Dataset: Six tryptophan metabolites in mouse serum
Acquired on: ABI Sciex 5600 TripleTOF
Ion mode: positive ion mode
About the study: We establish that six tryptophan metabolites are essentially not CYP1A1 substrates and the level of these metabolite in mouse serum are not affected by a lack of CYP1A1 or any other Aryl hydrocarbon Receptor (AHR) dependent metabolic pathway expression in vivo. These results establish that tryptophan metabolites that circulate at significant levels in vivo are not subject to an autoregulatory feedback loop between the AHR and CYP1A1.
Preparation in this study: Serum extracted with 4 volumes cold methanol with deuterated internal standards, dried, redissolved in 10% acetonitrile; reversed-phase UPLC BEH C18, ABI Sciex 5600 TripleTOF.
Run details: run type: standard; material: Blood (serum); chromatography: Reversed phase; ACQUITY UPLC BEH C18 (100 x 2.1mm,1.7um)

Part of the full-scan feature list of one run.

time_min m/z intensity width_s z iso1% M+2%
12.71 489.3042 3.6e2 43 - - -
12.71 255.1202 3.0e2 12 - - -
12.75 327.0081 1.4e3 10 - - -
12.75 348.9909 1.1e3 7 - - -
12.75 532.3554 1.0e3 48 - - -
12.75 221.1537 4.5e2 29 - - -
12.75 533.3516 3.6e2 17 - - -
12.79 878.5334 6.0e2 10 - - -
12.79 777.5457 4.3e2 17 - - -
12.83 509.2793 1.2e3 59 - - -
12.83 401.3427 6.4e2 45 - - -
12.83 852.5524 4.9e2 24 - - -
12.83 843.5208 3.6e2 17 - - -
12.87 351.2146 7.7e2 50 - - -
12.87 817.5769 3.8e2 24 - - -
12.87 459.2542 3.6e2 43 - - -
12.87 78.9987 2.9e2 43 - - -
12.91 528.3051 1.1e3 17 - - -
12.91 493.1952 1.1e3 14 - - -
12.91 814.5587 8.5e2 10 - - -
12.91 522.3529 8.3e2 12 - - -
12.91 786.5847 7.4e2 19 - - -
12.91 401.2138 4.5e2 19 - - -
12.91 407.2484 4.5e2 40 - - -
12.91 935.5282 4.3e2 26 - - -
12.91 583.3203 3.9e2 31 - - -
12.91 385.3469 3.5e2 45 - - -
12.91 484.3520 3.3e2 43 - - -
12.95 391.2813 1.5e3 59 - - -
12.95 839.5132 1.3e3 17 1 67 -
12.95 504.3241 1.1e3 29 - - -
12.95 842.5175 8.0e2 21 - - -
12.95 792.5880 7.5e2 17 - - -
12.95 881.4869 7.2e2 14 - - -
12.95 580.3596 6.7e2 19 - - -
12.95 793.0588 5.9e2 14 - - -
12.95 778.0470 5.5e2 26 - - -
12.95 383.1814 4.8e2 12 - - -
12.95 323.1830 4.7e2 33 - - -
12.95 307.1896 4.7e2 21 - - -
12.95 570.3516 4.5e2 26 - - -
12.95 217.1049 4.3e2 55 - - -
12.95 399.1925 4.1e2 21 - - -
12.99 849.5427 1.4e3 21 - - -
12.99 764.5273 1.3e3 24 - - -
12.99 339.1623 9.5e2 17 - - -
12.99 543.3302 7.7e2 24 - - -
12.99 327.2172 7.6e2 24 - - -
12.99 505.3248 6.6e2 48 - - -
12.99 750.5346 5.5e2 14 - - -
12.99 406.2489 5.3e2 38 - - -
12.99 387.2321 5.3e2 19 - - -
12.99 502.3262 5.0e2 21 - - -
12.99 343.1753 4.8e2 19 - - -
12.99 844.5360 4.7e2 19 - - -
12.99 762.5096 4.3e2 12 - - -
12.99 243.1215 3.7e2 12 - - -
12.99 432.2772 3.3e2 50 - - -
13.03 813.5421 1.5e3 10 - - -
13.03 798.5318 1.4e3 50 - - -
13.03 838.5088 1.2e3 38 - - -
13.03 487.2976 1.2e3 64 - - -
13.03 865.5232 1.1e3 26 - - -
13.03 820.5277 1.1e3 31 - - -
13.03 518.3187 1.0e3 31 - - -
13.03 381.3527 3.8e2 59 - - -
13.07 756.1655 1.4e3 14 - - -
13.07 823.5469 1.4e3 12 - - -
13.07 295.1897 9.2e2 19 - - -
13.07 479.2956 7.8e2 21 - - -
13.07 824.5645 6.4e2 12 - - -
13.11 738.5086 8.9e2 29 - - -
13.11 446.3709 7.1e2 26 - - -
13.11 305.1763 5.4e2 14 - - -
13.11 241.1057 5.1e2 36 - - -
13.11 423.2683 4.4e2 17 - - -
13.11 890.5220 4.3e2 17 - - -
13.11 266.1732 4.3e2 67 - - -
13.15 769.5619 9.5e2 21 - - -
13.15 606.3754 8.4e2 17 - - -
13.15 407.2453 8.1e2 31 - - -
13.15 768.5470 7.5e2 12 - - -
13.15 426.3083 6.7e2 40 - - -
13.15 301.1623 5.9e2 45 - - -
13.19 840.5007 9.4e2 21 - - -
13.19 488.3009 8.7e2 24 - - -
13.19 281.2471 6.3e2 26 - - -
13.19 748.5808 5.9e2 21 - - -
13.19 184.9855 5.1e2 55 - - -
13.23 839.5103 1.1e3 24 - - -
13.23 797.5296 1.1e3 43 - - -
13.27 504.3264 1.3e3 19 - - -
13.27 765.5236 1.2e3 24 - - -
13.27 429.3737 1.0e3 45 - - -
13.31 781.0652 1.5e3 17 - - -
13.31 880.4741 1.3e3 43 - - -
13.31 744.4453 1.2e3 12 - - -
13.31 863.5088 1.1e3 21 - - -
13.31 431.2629 8.4e2 52 - - -
13.31 399.7661 8.2e2 40 - - -
13.35 390.7738 1.4e3 71 - - -
13.35 802.5904 1.3e3 24 - - -
13.35 873.5401 1.2e3 14 - - -
13.35 842.5173 1.1e3 31 - - -
13.35 799.0317 1.0e3 48 - - -
13.35 861.5040 9.4e2 24 - - -
13.35 787.5472 9.0e2 21 - - -
13.35 868.5159 8.5e2 31 - - -
13.39 337.1677 1.4e3 90 - - -
13.39 420.2510 1.3e3 76 - - -
13.39 337.2376 1.3e3 21 - - -
13.39 443.3377 9.0e2 38 - - -
13.39 293.2065 6.7e2 62 - - -
13.39 285.1312 6.1e2 100 - - -
13.43 543.3255 1.4e3 36 - - -
13.43 746.4674 1.2e3 19 - - -
13.43 402.7738 1.0e3 45 - - -
13.43 871.5454 9.9e2 29 - - -
13.43 226.1815 7.0e2 40 - - -
13.46 849.5407 1.5e3 38 - - -
13.46 575.5076 1.5e3 55 - - -
13.46 821.5941 1.1e3 26 - - -
13.46 917.5314 9.5e2 19 - - -
13.46 348.2013 9.3e2 50 - - -
13.46 387.2364 6.7e2 62 - - -
13.46 355.2432 6.0e2 17 - - -
13.46 309.2053 5.7e2 59 - - -
13.50 524.2728 1.6e3 31 - - -
13.50 566.3222 1.5e3 40 - - -
13.50 203.1431 1.5e3 10 - - -
13.50 953.5413 1.2e3 50 - - -
13.50 420.7475 1.2e3 40 - - -
13.50 408.7461 1.1e3 62 - - -
13.50 502.3320 9.6e2 19 - - -
13.50 321.2400 7.9e2 40 - - -
13.54 361.1677 1.4e3 102 - - -
13.54 408.2498 1.4e3 59 - - -
13.54 968.5298 1.2e3 17 - - -
13.54 903.5383 1.1e3 12 - - -
13.58 782.4285 1.5e3 33 - - -
13.58 898.5679 1.5e3 48 - - -
13.58 911.5213 1.0e3 17 - - -
13.66 821.5377 1.4e3 36 - - -
13.66 762.4141 8.5e2 31 - - -
13.66 525.2782 6.8e2 21 - - -
13.70 924.5188 1.5e3 19 - - -
13.70 596.3578 1.5e3 21 - - -
13.70 403.2752 1.2e3 97 - - -
13.70 454.2933 1.1e3 36 - - -
13.70 926.5323 9.6e2 19 - - -
13.70 446.3726 9.1e2 19 - - -
13.70 764.4408 8.8e2 21 - - -
13.70 297.2418 8.0e2 76 - - -
13.70 215.1261 7.3e2 19 - - -
13.74 800.5203 1.5e3 57 - - -
13.74 892.5163 1.4e3 26 - - -
13.74 692.4163 1.3e3 31 - - -
13.74 738.5057 1.1e3 21 - - -
13.74 722.4286 1.1e3 24 - - -
13.74 407.7492 1.1e3 19 - - -
13.74 480.3346 9.5e2 24 - - -
13.78 897.5536 1.4e3 14 - - -
13.78 863.5184 1.3e3 19 - - -
13.78 547.3556 1.2e3 29 - - -
13.78 884.5288 1.1e3 17 - - -
13.78 420.7493 1.1e3 69 - - -
13.78 625.3913 9.1e2 19 - - -
13.78 857.5811 9.0e2 17 - - -
13.78 853.5964 8.6e2 24 - - -
13.78 108.0805 6.2e2 97 - - -
13.82 193.1584 1.5e3 10 - - -
13.82 708.4110 1.4e3 36 - - -
13.82 904.4806 1.2e3 78 - - -
13.86 652.3860 1.5e3 33 - - -
13.86 337.2342 1.4e3 50 - - -
13.86 907.5751 1.3e3 21 - - -
13.86 126.9620 1.2e3 145 - - -
13.86 799.5313 1.0e3 57 - - -
13.86 827.5977 7.8e2 19 - - -
13.90 793.5499 1.2e3 19 - - -
13.90 899.5010 8.7e2 43 - - -
13.94 966.5089 1.3e3 29 - - -
13.94 820.4576 1.1e3 17 - - -
13.94 777.5883 1.1e3 19 - - -
13.94 754.1540 9.6e2 29 - - -
13.94 504.3079 8.3e2 33 - - -
13.94 885.4974 7.0e2 17 - - -
13.94 373.2213 7.0e2 90 - - -
13.98 690.3992 1.3e3 31 - - -
13.98 730.4249 1.1e3 10 - - -
13.98 610.3780 8.9e2 17 - - -
13.98 443.3351 8.9e2 64 - - -
13.98 752.5646 8.3e2 29 - - -
13.98 892.4837 7.7e2 24 - - -
14.02 815.5580 1.4e3 26 - - -
14.02 598.3726 1.3e3 24 - - -
14.02 883.5794 1.2e3 14 - - -
14.02 785.4807 9.9e2 48 - - -
14.02 838.5132 8.7e2 19 - - -
14.02 646.4073 8.1e2 59 - - -
